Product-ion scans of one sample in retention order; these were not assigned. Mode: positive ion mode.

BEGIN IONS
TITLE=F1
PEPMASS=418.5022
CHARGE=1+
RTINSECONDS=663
401.4420 100
376.3893 67
377.4154 19
400.3129 16
383.3874 13
386.4301 7
382.4543 6
261.2455 6
332.9239 6
348.3803 5
END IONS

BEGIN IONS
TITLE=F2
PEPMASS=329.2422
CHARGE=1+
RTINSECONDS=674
311.2748 100
251.1465 54
312.3492 53
255.1469 37
253.1405 35
283.3033 28
247.1111 26
245.1552 25
181.2102 18
259.2422 18
END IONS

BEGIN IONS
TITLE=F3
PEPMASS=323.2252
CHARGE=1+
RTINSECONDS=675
305.3202 100
287.3352 44
263.2101 39
277.3136 14
281.3149 13
236.0714 12
179.0870 11
183.1251 10
159.1553 9
265.2641 9
END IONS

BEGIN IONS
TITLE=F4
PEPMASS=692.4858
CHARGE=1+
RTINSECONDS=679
184.0632 100
610.6310 9
675.4719 8
607.1586 7
611.3017 7
634.6168 5
END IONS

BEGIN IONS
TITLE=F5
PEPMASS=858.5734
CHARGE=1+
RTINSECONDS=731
777.3180 100
840.5664 89
773.4626 79
776.1928 56
795.6266 49
800.4943 47
799.6711 37
798.3746 32
768.7200 28
841.3996 26
END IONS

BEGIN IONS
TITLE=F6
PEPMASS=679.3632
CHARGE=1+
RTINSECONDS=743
619.5101 100
621.3900 66
662.5844 55
661.4153 45
594.0349 39
597.2151 39
647.5315 16
184.1976 13
583.0423 10
543.4655 10
END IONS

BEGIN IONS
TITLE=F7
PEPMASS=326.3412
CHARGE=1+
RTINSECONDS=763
308.1928 100
309.0614 71
239.0782 43
251.0374 41
244.9981 41
283.0667 26
318.1337 25
266.2721 22
280.3257 20
294.1307 17
END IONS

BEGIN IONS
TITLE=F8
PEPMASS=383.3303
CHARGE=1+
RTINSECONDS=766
365.3075 100
323.2232 23
247.2592 14
157.1210 13
366.3297 11
175.2200 9
301.1523 9
295.3047 8
253.1875 8
325.1466 8
END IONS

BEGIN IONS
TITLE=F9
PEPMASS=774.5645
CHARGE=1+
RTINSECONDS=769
184.0642 100
756.5814 11
689.3279 7
714.3882 5
757.7200 4
693.3875 4
END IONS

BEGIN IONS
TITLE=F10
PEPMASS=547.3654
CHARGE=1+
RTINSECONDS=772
529.4396 100
528.4592 42
530.4108 32
489.2596 30
462.9695 28
465.0134 22
461.9184 21
515.4936 13
487.2461 11
538.3971 10
END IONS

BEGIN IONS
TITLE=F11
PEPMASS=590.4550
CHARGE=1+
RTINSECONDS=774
590.4597 100
573.4110 99
572.5257 66
505.0995 38
530.2144 29
532.4160 24
526.5533 21
508.9121 17
506.1760 11
508.0151 11
END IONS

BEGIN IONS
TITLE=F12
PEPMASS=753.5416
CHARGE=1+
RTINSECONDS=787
519.3904 100
668.8688 68
694.4081 51
671.2775 49
735.5088 42
736.5072 39
620.4282 30
672.0961 28
184.0397 23
667.9321 23
END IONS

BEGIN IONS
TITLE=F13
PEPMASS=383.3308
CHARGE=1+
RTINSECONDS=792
365.3599 100
157.1039 15
163.1981 15
323.2115 13
175.1000 11
147.1330 9
253.2922 9
271.2573 8
300.8906 8
109.1201 7
END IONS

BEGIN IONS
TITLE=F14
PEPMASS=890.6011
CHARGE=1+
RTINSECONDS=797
805.3236 100
808.4330 56
831.4244 56
833.3599 43
809.1577 42
830.3910 39
832.4451 29
846.8044 28
806.3857 25
854.7316 25
END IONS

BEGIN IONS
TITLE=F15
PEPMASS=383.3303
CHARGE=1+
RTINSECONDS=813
365.2798 100
157.0904 20
247.2821 20
366.4030 17
301.1662 14
323.3186 12
324.3568 12
159.0496 9
239.2866 9
309.2061 8
END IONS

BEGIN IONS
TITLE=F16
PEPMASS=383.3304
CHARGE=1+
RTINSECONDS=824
365.3149 100
157.1830 17
163.1888 16
323.1811 15
301.0954 12
247.2707 11
366.2521 11
253.1808 7
271.2059 7
159.0326 7
END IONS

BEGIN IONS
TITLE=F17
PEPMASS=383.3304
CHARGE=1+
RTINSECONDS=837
365.2842 100
247.2622 25
323.2514 17
163.1750 15
366.1197 9
253.2131 8
135.0289 7
157.1586 7
298.7147 7
225.1931 6
END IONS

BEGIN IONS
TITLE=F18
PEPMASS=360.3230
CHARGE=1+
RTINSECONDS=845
360.3266 100
342.3299 12
302.9551 11
275.0034 8
288.1533 8
278.8797 7
318.2681 4
315.6573 4
316.3847 4
255.0167 3
END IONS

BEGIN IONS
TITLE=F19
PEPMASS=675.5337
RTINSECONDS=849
183.9829 100
184.9788 38
657.5457 16
186.0056 15
338.3282 7
617.3798 4
END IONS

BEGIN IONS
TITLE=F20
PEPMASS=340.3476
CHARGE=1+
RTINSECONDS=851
323.3341 100
305.3724 54
322.3138 20
283.2706 11
284.2901 8
280.3135 6
281.2891 4
END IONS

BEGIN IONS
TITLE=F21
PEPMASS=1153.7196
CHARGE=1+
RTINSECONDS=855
1068.4879 100
1080.9327 43
1094.2565 33
1095.9341 32
1082.8691 29
1109.0928 25
1071.1611 25
1073.9696 21
1096.7651 19
1123.5875 18
END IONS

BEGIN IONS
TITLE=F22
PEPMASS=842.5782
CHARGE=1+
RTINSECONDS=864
757.6932 100
784.7418 68
824.5215 47
681.0287 39
782.2995 38
783.6021 22
541.3215 11
560.6741 10
676.3495 7
722.6287 7
END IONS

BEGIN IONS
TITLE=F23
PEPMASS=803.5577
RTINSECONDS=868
219.1744 100
220.1778 75
184.0733 21
221.1807 17
END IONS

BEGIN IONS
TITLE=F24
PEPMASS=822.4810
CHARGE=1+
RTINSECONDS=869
766.3793 100
604.2257 67
763.4856 13
386.1150 9
548.2273 8
762.5645 7
END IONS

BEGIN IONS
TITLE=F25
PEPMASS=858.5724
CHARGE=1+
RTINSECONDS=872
799.4711 100
776.7850 84
773.3369 82
673.6447 67
800.4796 61
815.2716 59
743.0181 57
814.3583 43
798.4984 43
640.6121 34
END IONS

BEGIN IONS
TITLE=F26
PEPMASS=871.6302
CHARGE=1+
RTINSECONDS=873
786.5827 100
813.6672 51
811.3331 40
789.2388 37
853.5493 33
812.6199 25
827.5171 18
787.4890 18
826.6926 16
790.1854 15
END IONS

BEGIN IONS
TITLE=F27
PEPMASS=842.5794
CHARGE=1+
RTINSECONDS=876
842.5721 100
783.5843 40
824.8282 19
243.8907 8
780.3345 7
758.3599 5
757.2186 5
527.0900 5
806.5408 5
782.6487 4
END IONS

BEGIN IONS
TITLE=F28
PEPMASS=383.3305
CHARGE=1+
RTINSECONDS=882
365.3227 100
157.1545 22
247.2380 17
325.1664 13
323.2691 13
301.0092 10
257.1780 10
366.3840 8
163.1900 8
239.1876 7
END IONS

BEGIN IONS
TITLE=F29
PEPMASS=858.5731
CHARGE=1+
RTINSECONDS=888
773.5216 100
799.5381 72
800.6168 65
840.7675 46
776.5562 37
841.7626 34
777.5737 33
798.3865 27
755.5401 25
516.5875 21
END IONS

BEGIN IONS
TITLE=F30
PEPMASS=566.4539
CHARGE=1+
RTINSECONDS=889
566.4459 100
548.3911 68
549.4283 43
484.9721 34
480.8564 30
507.2105 28
506.0985 25
183.9978 24
481.8792 15
167.9790 12
END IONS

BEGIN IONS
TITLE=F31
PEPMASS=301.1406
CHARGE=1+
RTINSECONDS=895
283.1653 100
301.1375 92
241.1280 51
219.1182 47
240.2419 32
284.3376 29
245.1552 27
257.1963 26
255.1697 24
212.9900 21
END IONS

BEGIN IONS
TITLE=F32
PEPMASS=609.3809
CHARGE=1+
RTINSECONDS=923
184.0733 100
185.0770 15
END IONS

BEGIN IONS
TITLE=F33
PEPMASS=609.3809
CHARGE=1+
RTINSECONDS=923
591.4343 100
183.9915 97
355.0534 45
526.9462 35
590.5397 23
592.5532 22
548.9547 21
550.9359 19
185.1074 18
524.0384 17
END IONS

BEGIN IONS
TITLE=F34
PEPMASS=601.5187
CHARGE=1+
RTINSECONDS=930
601.5275 100
265.2103 41
319.2361 38
263.2117 30
527.5043 15
321.2616 11
149.0913 8
247.2076 7
245.2782 7
135.0533 7
END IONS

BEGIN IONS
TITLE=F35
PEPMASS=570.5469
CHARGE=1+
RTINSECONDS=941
272.2462 100
225.1333 46
254.2365 21
328.2955 16
496.5916 12
134.9876 9
149.0464 6
121.0775 4
123.0339 4
137.0480 4
END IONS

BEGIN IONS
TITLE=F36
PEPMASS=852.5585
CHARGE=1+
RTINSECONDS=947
282.9831 100
592.5755 37
570.5675 35
610.5018 8
END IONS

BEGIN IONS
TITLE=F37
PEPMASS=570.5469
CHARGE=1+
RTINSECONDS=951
272.3054 100
225.2187 38
254.2819 19
514.3463 16
496.5438 15
135.1329 8
271.2960 6
123.1441 6
149.0901 6
207.2048 5
END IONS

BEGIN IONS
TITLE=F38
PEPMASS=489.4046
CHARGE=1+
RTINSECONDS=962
431.3259 100
480.9226 16
471.4858 13
472.3066 10
447.4451 6
328.3267 6
327.2293 5
429.2858 4
END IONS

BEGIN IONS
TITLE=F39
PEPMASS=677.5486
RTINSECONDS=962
184.0733 100
185.0770 28
186.0778 13
END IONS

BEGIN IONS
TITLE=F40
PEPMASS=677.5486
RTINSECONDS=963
184.0735 100
185.0562 33
186.0680 14
659.6047 12
END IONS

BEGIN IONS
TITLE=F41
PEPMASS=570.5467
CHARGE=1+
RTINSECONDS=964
570.5493 100
272.2602 52
225.1552 23
254.2571 11
328.2776 8
496.5155 6
135.0669 5
149.1477 3
271.3041 3
137.0827 3
END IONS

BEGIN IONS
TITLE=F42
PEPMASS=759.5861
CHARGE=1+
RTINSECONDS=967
183.9797 100
699.4587 36
701.5077 36
700.4438 33
618.8777 25
185.0098 22
742.6243 17
281.0633 15
525.4042 15
570.4768 14
END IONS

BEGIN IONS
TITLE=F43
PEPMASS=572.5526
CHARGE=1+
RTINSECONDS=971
273.2523 100
272.2661 90
225.1779 42
226.1629 34
255.2698 20
254.2480 19
497.5958 18
329.3060 17
274.3215 15
328.2784 11
END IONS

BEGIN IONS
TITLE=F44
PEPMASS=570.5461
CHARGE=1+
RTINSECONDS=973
570.5379 100
272.2365 51
225.1710 24
254.2102 10
496.5400 6
328.3137 6
135.1181 5
149.0237 4
271.2370 3
137.1366 2
END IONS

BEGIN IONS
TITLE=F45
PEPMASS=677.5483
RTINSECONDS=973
183.9942 100
185.0063 35
186.0211 16
659.4404 11
END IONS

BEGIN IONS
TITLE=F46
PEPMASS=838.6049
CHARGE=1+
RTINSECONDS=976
184.0732 100
250.9144 23
504.2361 18
610.5400 15
457.1630 13
214.9379 10
522.2101 9
728.4476 8
298.7914 8
242.8466 7
END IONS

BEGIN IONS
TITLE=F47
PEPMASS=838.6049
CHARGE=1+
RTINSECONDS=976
802.5102 100
806.6311 23
780.6993 23
698.5617 18
779.6035 15
697.4966 9
820.5883 8
653.5105 8
753.3589 7
778.4854 6
END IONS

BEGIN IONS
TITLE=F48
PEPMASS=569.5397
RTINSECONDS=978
272.2439 100
225.2417 50
254.2301 21
271.2444 14
496.4735 12
328.3316 11
135.0586 10
149.1237 7
137.0384 5
123.1193 5
END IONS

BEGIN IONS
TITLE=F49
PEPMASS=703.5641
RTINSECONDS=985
184.0638 100
185.0840 28
685.6030 12
186.0701 11
684.5871 6
END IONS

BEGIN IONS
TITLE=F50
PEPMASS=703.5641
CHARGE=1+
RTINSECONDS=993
184.0059 100
185.0180 31
186.0078 14
685.5515 14
END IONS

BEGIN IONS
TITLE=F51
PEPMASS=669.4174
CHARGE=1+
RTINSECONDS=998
611.4330 100
652.0383 8
521.6032 5
END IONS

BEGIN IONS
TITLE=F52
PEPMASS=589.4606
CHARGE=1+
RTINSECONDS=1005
531.4915 100
571.6632 17
570.8859 8
504.9681 7
572.4979 6
291.2936 6
475.0307 6
579.5379 5
557.5701 4
420.3024 4
END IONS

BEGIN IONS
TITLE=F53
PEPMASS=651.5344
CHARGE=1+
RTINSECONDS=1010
341.2714 100
651.5287 53
367.3131 15
169.0653 12
211.0941 10
183.1077 10
267.2598 10
171.0733 10
197.0678 10
213.1700 9
END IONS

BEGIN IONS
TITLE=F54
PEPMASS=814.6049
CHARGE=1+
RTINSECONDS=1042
631.4694 100
184.0732 66
146.9815 26
609.4869 16
342.3117 8
451.1334 7
755.4498 7
185.0770 6
723.8879 6
169.9110 6
END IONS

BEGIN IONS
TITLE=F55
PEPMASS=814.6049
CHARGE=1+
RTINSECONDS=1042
756.6187 100
755.5464 18
629.6097 11
782.6837 5
END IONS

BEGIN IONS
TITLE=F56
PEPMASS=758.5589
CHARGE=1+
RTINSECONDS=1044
184.0433 100
185.0211 30
186.0216 10
END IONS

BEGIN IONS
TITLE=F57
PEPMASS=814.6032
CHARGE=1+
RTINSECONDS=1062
629.6090 100
756.6185 96
628.6016 18
627.5849 12
673.5682 12
END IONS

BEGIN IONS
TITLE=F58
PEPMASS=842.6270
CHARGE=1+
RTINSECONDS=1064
784.6432 100
804.5724 78
783.9199 24
805.5714 20
771.7159 5
END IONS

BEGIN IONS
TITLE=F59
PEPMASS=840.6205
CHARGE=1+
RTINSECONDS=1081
782.5166 100
781.6492 61
655.6189 50
808.6124 49
654.5738 18
780.5406 16
653.7050 14
823.7416 9
796.3954 9
502.3488 8
END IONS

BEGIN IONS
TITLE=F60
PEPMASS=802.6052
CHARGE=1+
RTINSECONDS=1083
184.0731 100
619.4670 60
146.9815 25
720.4545 14
185.0774 8
445.2205 7
674.6130 7
407.2927 6
156.8055 6
651.4976 6
END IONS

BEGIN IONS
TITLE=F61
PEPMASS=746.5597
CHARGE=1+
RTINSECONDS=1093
183.9850 100
622.4374 55
185.0108 29
362.1787 20
185.9920 10
385.2206 6
END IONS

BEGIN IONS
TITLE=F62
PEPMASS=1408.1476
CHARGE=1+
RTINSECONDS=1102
704.5616 100
703.5837 92
887.6379 85
886.5991 59
888.6204 21
705.5376 19
718.5540 5
END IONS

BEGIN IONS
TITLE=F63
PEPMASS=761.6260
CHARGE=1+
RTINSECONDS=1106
703.5458 100
732.4009 42
184.0315 29
743.7159 28
719.5309 25
520.4868 20
621.5410 16
462.8527 13
702.6052 13
609.9930 12
END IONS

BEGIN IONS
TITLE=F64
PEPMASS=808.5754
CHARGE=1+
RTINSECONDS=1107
184.0314 100
185.0208 31
186.0398 18
END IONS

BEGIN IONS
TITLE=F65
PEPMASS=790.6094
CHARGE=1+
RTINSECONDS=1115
732.5549 100
184.0092 16
649.5339 13
END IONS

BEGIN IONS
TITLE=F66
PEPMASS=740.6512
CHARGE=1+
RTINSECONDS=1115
184.0766 100
185.0299 24
722.7024 13
710.8194 12
186.0364 9
END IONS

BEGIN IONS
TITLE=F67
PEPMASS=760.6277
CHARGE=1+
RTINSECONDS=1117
577.5632 100
701.5555 49
146.9819 10
184.0734 4
END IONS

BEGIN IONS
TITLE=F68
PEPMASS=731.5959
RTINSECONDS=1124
184.0648 100
185.0831 26
682.2621 15
713.5836 15
186.0696 10
END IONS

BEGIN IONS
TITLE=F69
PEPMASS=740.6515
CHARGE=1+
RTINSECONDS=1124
184.0795 100
185.0716 16
599.5790 14
722.7867 10
186.1009 7
END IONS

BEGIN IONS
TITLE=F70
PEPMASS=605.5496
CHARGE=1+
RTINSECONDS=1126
605.5580 100
265.2349 35
267.2302 11
531.6020 7
247.2437 6
321.2525 6
249.2535 3
135.1059 3
151.1870 2
165.1021 2
END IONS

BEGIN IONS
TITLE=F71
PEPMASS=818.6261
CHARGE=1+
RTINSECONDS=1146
760.6989 100
183.9832 25
780.4863 12
759.6166 6
END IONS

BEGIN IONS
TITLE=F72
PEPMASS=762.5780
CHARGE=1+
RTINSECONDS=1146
184.0732 100
186.0777 46
185.0769 45
187.0811 11
END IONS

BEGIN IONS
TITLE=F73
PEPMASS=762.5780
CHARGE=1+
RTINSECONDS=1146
184.0824 100
185.0702 53
186.0391 52
187.0711 16
END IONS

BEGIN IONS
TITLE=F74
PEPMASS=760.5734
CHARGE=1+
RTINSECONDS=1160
184.0413 100
185.0420 28
186.0225 11
END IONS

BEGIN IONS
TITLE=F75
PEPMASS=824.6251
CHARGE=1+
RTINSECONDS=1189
766.5505 100
544.2971 24
765.6143 18
792.6151 13
184.0605 10
764.8330 7
570.4526 6
END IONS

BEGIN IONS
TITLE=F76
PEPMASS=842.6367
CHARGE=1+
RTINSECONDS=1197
784.5864 100
783.5349 35
657.5773 17
183.9994 6
458.3624 5
824.5485 4
END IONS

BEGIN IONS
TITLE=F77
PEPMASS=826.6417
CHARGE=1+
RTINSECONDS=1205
768.6597 100
767.5270 27
685.2557 23
641.6307 19
184.0585 17
804.4354 15
796.5613 8
808.8389 6
764.5851 5
545.4123 5
END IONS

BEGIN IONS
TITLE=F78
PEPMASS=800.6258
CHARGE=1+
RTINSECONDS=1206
742.5941 100
520.3680 18
184.0892 11
768.6487 7
END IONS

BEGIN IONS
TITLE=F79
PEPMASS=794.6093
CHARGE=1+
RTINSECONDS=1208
735.5021 100
184.0771 91
611.5349 19
END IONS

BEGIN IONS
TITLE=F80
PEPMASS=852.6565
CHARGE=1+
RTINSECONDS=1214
794.6764 100
793.5802 16
792.9574 9
834.6100 6
510.4794 4
835.6794 4
END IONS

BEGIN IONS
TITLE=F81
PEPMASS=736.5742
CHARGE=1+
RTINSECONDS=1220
184.0732 100
185.0768 26
186.0776 10
END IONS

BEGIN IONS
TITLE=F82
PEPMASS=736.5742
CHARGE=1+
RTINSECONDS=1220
184.0919 100
185.0923 29
186.0976 11
END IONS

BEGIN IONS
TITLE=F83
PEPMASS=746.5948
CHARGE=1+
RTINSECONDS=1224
184.0835 100
185.0516 29
703.5201 28
186.0827 10
END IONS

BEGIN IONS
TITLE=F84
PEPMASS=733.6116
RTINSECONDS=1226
184.0732 100
185.0769 26
186.0777 11
END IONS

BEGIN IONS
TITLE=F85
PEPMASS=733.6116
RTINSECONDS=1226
184.0460 100
185.0303 28
186.0019 13
715.6534 13
END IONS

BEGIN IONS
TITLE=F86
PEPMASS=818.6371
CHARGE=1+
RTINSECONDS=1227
760.6265 100
184.0796 22
759.5424 19
END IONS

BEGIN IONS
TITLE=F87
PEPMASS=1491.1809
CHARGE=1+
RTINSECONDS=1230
943.6353 100
760.5875 71
731.5958 46
774.5934 9
END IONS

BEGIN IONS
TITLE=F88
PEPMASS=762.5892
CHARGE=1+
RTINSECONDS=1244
184.0618 100
185.0554 27
186.0560 12
378.2894 10
END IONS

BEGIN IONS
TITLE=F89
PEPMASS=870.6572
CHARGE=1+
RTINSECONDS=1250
812.6124 100
811.6035 14
832.5571 13
END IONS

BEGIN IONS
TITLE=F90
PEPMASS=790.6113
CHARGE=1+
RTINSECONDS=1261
184.0733 100
185.0770 43
186.0777 41
187.0811 9
END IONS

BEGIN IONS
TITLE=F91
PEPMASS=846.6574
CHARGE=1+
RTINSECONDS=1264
788.6969 100
184.0986 26
787.8162 19
808.6901 19
809.9055 8
END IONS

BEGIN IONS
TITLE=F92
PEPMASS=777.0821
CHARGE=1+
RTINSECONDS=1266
390.2625 100
184.0487 98
185.0549 34
387.3386 21
758.5754 14
416.3325 11
522.3930 11
186.0914 9
652.5797 7
418.3747 5
END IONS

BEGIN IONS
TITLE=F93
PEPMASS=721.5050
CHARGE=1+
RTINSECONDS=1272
183.9940 100
280.2087 76
597.6349 37
281.2832 29
663.5386 20
623.4620 9
580.7054 9
694.7635 8
679.0082 6
507.3439 6
END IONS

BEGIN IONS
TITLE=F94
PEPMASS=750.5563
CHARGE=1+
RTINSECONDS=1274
551.3285 100
184.0732 67
495.2658 65
607.3917 57
185.0770 12
663.4539 12
146.9818 11
439.2015 4
END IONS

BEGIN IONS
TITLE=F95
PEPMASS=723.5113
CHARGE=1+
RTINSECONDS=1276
664.4172 100
663.3981 51
599.5643 33
598.6343 16
608.4586 11
625.5331 11
184.0066 8
603.5909 7
577.5740 7
705.5848 6
END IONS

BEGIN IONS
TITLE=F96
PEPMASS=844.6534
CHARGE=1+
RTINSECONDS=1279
786.6479 100
785.6093 96
659.7169 30
184.1256 19
760.5074 6
661.6333 5
812.6645 5
END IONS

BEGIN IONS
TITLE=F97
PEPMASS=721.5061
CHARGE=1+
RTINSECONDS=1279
184.0731 100
185.0771 26
186.0773 15
END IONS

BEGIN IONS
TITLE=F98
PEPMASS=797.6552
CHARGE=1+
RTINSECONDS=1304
184.0815 100
737.6061 14
779.7234 12
738.5744 9
797.6553 7
656.7029 5
185.0777 5
END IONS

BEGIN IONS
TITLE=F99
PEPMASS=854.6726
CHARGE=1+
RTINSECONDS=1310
796.6955 100
854.6782 95
520.3951 37
795.7032 33
794.7808 22
822.8113 16
769.7043 13
818.8196 9
836.8655 7
470.3930 5
END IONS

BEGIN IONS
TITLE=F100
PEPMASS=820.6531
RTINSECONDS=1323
184.0733 100
761.5443 37
637.5513 10
146.9816 7
615.5734 5
END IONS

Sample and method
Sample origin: Homo sapiens
MS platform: LTQ Velos ETD
Study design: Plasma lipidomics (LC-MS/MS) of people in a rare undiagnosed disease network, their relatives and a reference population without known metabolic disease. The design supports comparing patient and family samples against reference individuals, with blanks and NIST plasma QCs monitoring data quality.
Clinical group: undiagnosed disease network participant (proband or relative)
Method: LC-MS/MS lipidomics positive mode
Material: blood plasma
Dataset: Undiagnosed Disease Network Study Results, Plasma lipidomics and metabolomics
